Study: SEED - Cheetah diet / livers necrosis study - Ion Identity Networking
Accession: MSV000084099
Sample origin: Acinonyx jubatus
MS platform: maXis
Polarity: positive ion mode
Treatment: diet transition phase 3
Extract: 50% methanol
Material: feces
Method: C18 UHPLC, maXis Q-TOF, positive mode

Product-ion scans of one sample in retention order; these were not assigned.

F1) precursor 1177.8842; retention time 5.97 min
mz = [339.269, 357.279, 358.283, 359.286, 375.289, 376.293, 767.581, 785.592, 786.595];
h = [10, 100, 42, 5, 30, 8, 5, 25, 14];

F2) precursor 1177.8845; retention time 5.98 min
mz = [339.269, 357.279, 358.283, 359.286, 375.289, 376.293, 767.581, 785.592, 786.596];
h = [10, 100, 41, 5, 27, 7, 4, 22, 12];

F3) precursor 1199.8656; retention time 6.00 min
mz = [413.267, 414.270, 415.282, 416.286, 433.293, 807.574, 808.576];
h = [57, 16, 100, 27, 14, 16, 9];

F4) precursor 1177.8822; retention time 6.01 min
mz = [339.270, 355.264, 357.279, 358.283, 373.274, 375.291, 376.294, 785.590];
h = [7, 5, 100, 27, 8, 15, 4, 6];

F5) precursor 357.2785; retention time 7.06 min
mz = [88.080, 97.105, 175.148, 340.358, 341.358];
h = [42, 46, 46, 100, 63];

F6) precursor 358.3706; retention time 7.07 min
mz = [106.089, 340.354, 358.369];
h = [4, 12, 100];

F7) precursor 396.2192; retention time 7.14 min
mz = [115.962, 133.970, 151.022, 165.036, 171.030, 174.994, 179.055, 283.107, 285.117, 333.151, 335.167, 336.168, 337.182, 338.185, 339.193, 339.222, 353.179, 354.184, 355.192, 356.196];
h = [8, 5, 6, 5, 5, 5, 4, 4, 4, 12, 57, 13, 78, 14, 4, 9, 22, 5, 100, 27];

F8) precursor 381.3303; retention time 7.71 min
mz = [111.039, 113.017, 127.035, 129.015, 129.048, 130.049, 131.028, 145.043, 345.272, 347.287, 363.316, 364.324, 365.305, 366.309, 381.330];
h = [11, 3, 4, 2, 22, 3, 5, 12, 4, 4, 13, 5, 5, 3, 100];

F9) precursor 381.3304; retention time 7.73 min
mz = [95.009, 111.039, 112.038, 113.017, 115.959, 127.032, 129.049, 131.029, 145.043, 146.049, 147.043, 347.289, 348.289, 363.320, 364.327, 365.297, 381.331];
h = [3, 12, 2, 3, 1, 8, 24, 3, 18, 1, 1, 6, 1, 14, 4, 7, 100];

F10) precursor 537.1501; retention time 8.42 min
mz = [73.050, 149.044, 207.031, 211.007, 223.063, 224.066, 225.042, 226.041, 227.031, 266.998, 268.003, 268.991, 281.051, 282.055, 282.276, 283.051, 285.012, 286.009, 287.011, 297.094, 299.061, 300.066, 301.059, 303.020, 341.016, 355.070, 356.071, 357.068, 358.067, 359.032, 363.166, 371.101, 372.099, 373.086, 374.090];
h = [18, 5, 16, 5, 69, 16, 38, 19, 10, 44, 10, 12, 23, 15, 5, 6, 61, 14, 6, 5, 51, 13, 5, 5, 7, 100, 47, 20, 12, 7, 7, 19, 7, 6, 5];

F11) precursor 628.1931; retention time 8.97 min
mz = [73.049, 167.053, 207.032, 223.064, 224.066, 225.045, 226.046, 267.000, 281.051, 282.054, 283.049, 285.010, 286.011, 287.008, 297.082, 299.062, 300.061, 301.060, 341.017, 355.069, 356.072, 357.067, 359.029, 360.029, 361.022, 371.102, 372.101, 373.096, 429.088];
h = [8, 6, 6, 50, 12, 14, 5, 17, 15, 6, 4, 34, 6, 6, 9, 32, 11, 6, 12, 100, 37, 21, 19, 8, 4, 22, 9, 7, 9];

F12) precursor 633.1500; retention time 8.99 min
mz = [73.048, 149.046, 167.056, 223.065, 224.065, 225.050, 226.049, 227.039, 266.996, 267.999, 269.000, 281.051, 282.050, 283.050, 285.010, 286.008, 287.009, 299.063, 300.065, 301.059, 341.019, 342.018, 343.013, 355.072, 356.070, 357.069, 358.069, 359.027, 359.062, 360.027, 361.030, 371.103, 373.099, 431.081, 432.088, 633.148];
h = [3, 1, 1, 9, 4, 7, 2, 3, 2, 2, 3, 2, 2, 3, 7, 3, 6, 6, 5, 6, 2, 1, 2, 8, 10, 19, 6, 2, 2, 2, 2, 2, 3, 3, 2, 100];

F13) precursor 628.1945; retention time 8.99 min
mz = [73.048, 149.044, 167.056, 207.032, 223.063, 224.067, 225.044, 226.045, 267.001, 268.005, 281.051, 285.009, 286.012, 287.010, 297.081, 299.060, 300.064, 301.060, 341.017, 342.021, 355.069, 356.069, 357.069, 359.029, 360.027, 371.102, 372.102, 373.092, 429.089];
h = [6, 6, 9, 4, 54, 7, 19, 7, 15, 4, 18, 28, 5, 5, 9, 37, 9, 5, 9, 4, 100, 31, 17, 19, 8, 18, 8, 5, 7];

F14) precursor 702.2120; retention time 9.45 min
mz = [149.045, 167.055, 223.064, 224.067, 225.043, 266.994, 281.050, 282.054, 285.010, 287.009, 297.082, 298.084, 299.062, 300.064, 341.019, 342.022, 355.071, 356.071, 357.066, 358.070, 359.029, 360.029, 361.025, 371.100, 372.100, 373.082, 429.090, 430.089, 431.090, 445.120, 446.120];
h = [6, 6, 33, 9, 15, 7, 21, 6, 26, 4, 6, 6, 35, 7, 23, 5, 100, 26, 17, 7, 29, 10, 7, 24, 13, 8, 22, 10, 6, 4, 4];

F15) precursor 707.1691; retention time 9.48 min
mz = [73.047, 149.046, 223.063, 224.064, 225.060, 227.038, 267.000, 268.997, 281.052, 282.051, 283.048, 285.012, 286.010, 287.009, 297.085, 299.063, 300.062, 301.057, 341.022, 342.010, 343.017, 355.070, 356.070, 357.068, 358.070, 359.031, 359.071, 360.030, 361.026, 371.101, 372.102, 373.101, 430.089, 431.087, 447.115, 707.168];
h = [2, 1, 6, 3, 5, 1, 1, 1, 2, 2, 2, 3, 2, 3, 1, 5, 3, 3, 2, 1, 3, 6, 7, 11, 4, 3, 1, 3, 3, 2, 2, 3, 1, 2, 1, 100];

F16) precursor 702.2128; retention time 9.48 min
mz = [73.049, 149.045, 167.056, 223.064, 224.065, 225.043, 226.046, 266.999, 281.051, 282.054, 285.010, 286.010, 287.011, 297.082, 299.062, 300.064, 341.018, 342.017, 343.016, 355.071, 356.071, 357.068, 359.029, 360.032, 361.028, 371.101, 372.104, 373.092, 429.087, 430.089, 431.087, 445.119, 446.124];
h = [13, 9, 9, 53, 12, 21, 6, 17, 17, 5, 31, 7, 5, 13, 43, 9, 23, 6, 4, 100, 36, 21, 35, 15, 7, 25, 10, 9, 24, 12, 6, 8, 4];

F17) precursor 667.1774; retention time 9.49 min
mz = [73.048, 147.068, 149.046, 167.057, 168.057, 207.035, 208.034, 221.083, 223.062, 225.044, 226.042, 239.095, 240.098, 267.000, 281.052, 283.266, 285.008, 286.011, 299.064, 300.061, 311.296, 312.301, 341.019, 342.018, 343.017, 355.069, 356.069, 359.030, 360.032, 361.020, 400.983, 418.990, 420.007, 429.087, 430.094, 431.084];
h = [10, 20, 34, 21, 7, 8, 7, 21, 6, 24, 9, 28, 8, 16, 13, 12, 16, 6, 17, 10, 60, 12, 51, 19, 12, 35, 12, 100, 37, 15, 7, 7, 6, 28, 11, 8];

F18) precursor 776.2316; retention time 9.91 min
mz = [149.045, 167.056, 223.065, 224.064, 225.046, 266.999, 281.052, 282.053, 285.011, 297.082, 299.062, 300.065, 301.059, 341.017, 342.018, 355.070, 356.070, 357.068, 359.028, 360.027, 371.102, 372.102, 373.098, 415.033, 429.089, 430.085, 431.083, 445.117, 446.119, 503.105];
h = [10, 7, 31, 6, 9, 6, 16, 4, 19, 10, 35, 8, 5, 19, 6, 100, 28, 19, 30, 8, 32, 10, 6, 6, 21, 9, 4, 8, 6, 4];

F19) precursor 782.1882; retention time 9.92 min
mz = [73.048, 149.048, 223.064, 224.068, 225.059, 226.044, 266.998, 281.057, 283.048, 285.013, 299.061, 300.064, 301.059, 341.018, 342.020, 343.014, 355.071, 356.070, 357.069, 358.067, 359.030, 359.071, 360.033, 361.031, 362.027, 371.102, 372.099, 373.097, 374.100, 429.092, 430.092, 431.088, 432.084, 447.120, 448.115, 782.189];
h = [3, 2, 5, 3, 3, 2, 2, 2, 3, 2, 5, 2, 6, 2, 3, 3, 8, 6, 13, 8, 3, 3, 5, 4, 2, 2, 2, 5, 2, 3, 4, 2, 2, 3, 2, 100];

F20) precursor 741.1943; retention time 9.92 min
mz = [73.048, 147.065, 149.045, 167.055, 207.031, 221.085, 225.043, 239.095, 240.096, 266.998, 281.051, 282.051, 283.047, 285.011, 299.062, 300.062, 301.059, 326.966, 341.020, 342.018, 343.013, 344.977, 345.978, 355.069, 356.071, 359.029, 360.030, 361.030, 415.038, 416.039, 417.036, 429.088, 430.094, 431.093, 503.108, 504.107];
h = [12, 21, 33, 28, 10, 22, 24, 23, 5, 5, 52, 18, 9, 8, 100, 31, 17, 10, 27, 11, 7, 17, 5, 24, 8, 55, 19, 10, 31, 11, 11, 14, 7, 5, 7, 5];

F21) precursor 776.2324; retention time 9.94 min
mz = [73.049, 147.066, 149.046, 167.056, 207.032, 223.064, 224.064, 225.045, 267.000, 281.051, 282.055, 283.049, 285.011, 286.010, 297.083, 299.063, 300.064, 301.060, 341.017, 342.020, 343.015, 355.070, 356.070, 357.069, 358.070, 359.029, 360.028, 361.026, 371.101, 372.105, 373.095, 415.036, 429.089, 430.092, 431.087, 445.119];
h = [7, 4, 10, 8, 4, 32, 5, 11, 10, 18, 5, 5, 26, 6, 9, 41, 9, 6, 18, 7, 4, 100, 36, 24, 5, 31, 10, 6, 28, 11, 7, 5, 20, 8, 6, 8];

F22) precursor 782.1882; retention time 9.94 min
mz = [150.048, 169.052, 223.064, 224.069, 225.055, 267.004, 282.049, 283.048, 285.009, 286.015, 287.007, 299.063, 300.063, 301.062, 303.057, 341.017, 343.017, 355.068, 356.071, 357.067, 358.069, 359.064, 360.030, 361.029, 362.025, 371.097, 372.103, 373.099, 374.100, 417.042, 430.088, 431.085, 432.090, 447.123, 587.546, 782.188];
h = [2, 2, 4, 3, 3, 3, 2, 2, 3, 3, 3, 6, 5, 4, 2, 2, 3, 7, 11, 17, 8, 3, 4, 6, 3, 3, 3, 9, 4, 2, 2, 3, 3, 3, 2, 100];

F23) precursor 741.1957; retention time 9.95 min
mz = [73.047, 91.060, 147.065, 149.046, 150.046, 167.057, 207.033, 221.083, 225.045, 239.095, 240.097, 266.999, 281.051, 282.052, 283.040, 285.008, 299.062, 300.061, 301.057, 326.967, 341.018, 342.019, 343.011, 344.978, 355.071, 356.066, 357.064, 359.029, 360.030, 361.027, 415.038, 416.044, 417.035, 429.089, 430.084, 431.094];
h = [7, 6, 32, 38, 8, 37, 9, 14, 31, 31, 8, 6, 59, 14, 7, 7, 100, 27, 21, 9, 25, 9, 13, 21, 26, 11, 9, 63, 20, 15, 28, 11, 11, 22, 7, 6];

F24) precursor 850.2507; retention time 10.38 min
mz = [149.046, 223.064, 224.065, 225.045, 267.000, 281.052, 285.010, 297.084, 299.062, 300.062, 341.018, 342.018, 355.070, 356.070, 357.068, 359.029, 360.029, 361.028, 371.101, 372.102, 373.095, 415.034, 429.088, 430.089, 431.087, 445.119, 446.119];
h = [7, 20, 4, 6, 7, 13, 14, 10, 30, 9, 13, 4, 100, 37, 18, 30, 9, 5, 38, 12, 8, 4, 21, 11, 7, 10, 5];

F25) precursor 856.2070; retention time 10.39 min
mz = [147.067, 149.045, 223.063, 224.065, 225.061, 281.051, 283.046, 285.009, 286.013, 287.008, 297.085, 299.061, 300.063, 301.060, 341.019, 342.018, 343.014, 355.070, 356.070, 357.068, 358.071, 359.030, 359.066, 360.029, 361.025, 362.030, 371.102, 372.103, 373.099, 374.097, 429.089, 430.091, 431.088, 432.087, 447.118, 856.205];
h = [5, 4, 17, 6, 9, 9, 7, 11, 8, 5, 4, 19, 11, 11, 8, 5, 7, 42, 45, 53, 23, 11, 9, 13, 12, 5, 11, 13, 16, 9, 9, 7, 14, 8, 4, 100];

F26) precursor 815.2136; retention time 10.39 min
mz = [73.049, 147.066, 149.046, 167.055, 221.084, 225.042, 239.095, 240.096, 266.998, 281.051, 282.050, 283.051, 285.010, 299.061, 300.061, 301.062, 341.019, 342.020, 343.020, 344.973, 355.070, 356.071, 357.067, 359.027, 360.028, 361.031, 400.984, 415.040, 416.035, 418.997, 429.091];
h = [7, 7, 13, 7, 14, 12, 38, 7, 7, 21, 9, 4, 21, 50, 13, 7, 11, 6, 5, 7, 100, 32, 13, 24, 7, 7, 8, 14, 6, 5, 6];

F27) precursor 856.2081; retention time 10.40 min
mz = [73.049, 167.056, 223.063, 224.064, 225.052, 269.000, 281.050, 282.051, 283.048, 285.013, 286.008, 287.010, 297.083, 299.065, 300.062, 301.062, 341.018, 343.017, 355.072, 356.074, 357.068, 358.070, 359.028, 359.066, 360.032, 361.026, 362.027, 371.104, 372.103, 373.094, 374.095, 429.091, 430.091, 431.088, 447.122, 856.206];
h = [8, 7, 21, 6, 6, 7, 10, 6, 6, 15, 6, 10, 6, 18, 12, 21, 7, 11, 46, 51, 61, 23, 16, 8, 10, 18, 5, 16, 15, 12, 7, 6, 8, 16, 7, 100];

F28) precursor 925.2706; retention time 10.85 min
mz = [167.057, 223.064, 224.065, 225.044, 239.094, 267.001, 281.051, 285.010, 297.084, 298.084, 299.062, 300.064, 301.059, 341.018, 355.070, 356.071, 357.067, 358.066, 359.029, 360.029, 361.024, 371.100, 372.101, 373.097, 415.038, 429.088, 430.088, 431.085, 445.119, 446.122, 447.118, 503.109];
h = [4, 24, 4, 5, 4, 5, 14, 12, 10, 4, 23, 6, 6, 16, 100, 34, 19, 5, 27, 9, 8, 51, 18, 11, 5, 36, 14, 9, 16, 8, 4, 4];

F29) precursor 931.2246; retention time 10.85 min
mz = [207.033, 209.030, 223.067, 224.063, 225.057, 281.051, 285.012, 286.006, 287.008, 299.067, 300.063, 301.062, 343.021, 344.008, 355.068, 356.070, 357.068, 358.067, 359.026, 359.067, 360.030, 361.026, 371.104, 372.101, 373.099, 374.102, 375.099, 429.088, 430.086, 431.089, 432.093, 433.090, 446.120, 447.118, 929.222, 931.219];
h = [5, 4, 10, 8, 6, 7, 6, 5, 5, 15, 13, 16, 9, 4, 38, 29, 46, 29, 10, 8, 9, 16, 16, 19, 30, 14, 5, 7, 9, 19, 8, 8, 9, 10, 100, 65];

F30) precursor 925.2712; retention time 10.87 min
mz = [167.056, 223.065, 225.044, 267.000, 281.051, 282.053, 285.012, 297.083, 299.063, 300.062, 341.019, 355.070, 356.070, 357.067, 359.030, 360.030, 361.027, 371.101, 372.104, 373.098, 374.098, 415.038, 429.089, 430.090, 431.087, 445.120, 446.122];
h = [4, 16, 8, 5, 13, 5, 11, 8, 26, 6, 16, 100, 30, 19, 30, 12, 8, 41, 17, 12, 4, 4, 31, 17, 9, 15, 9];
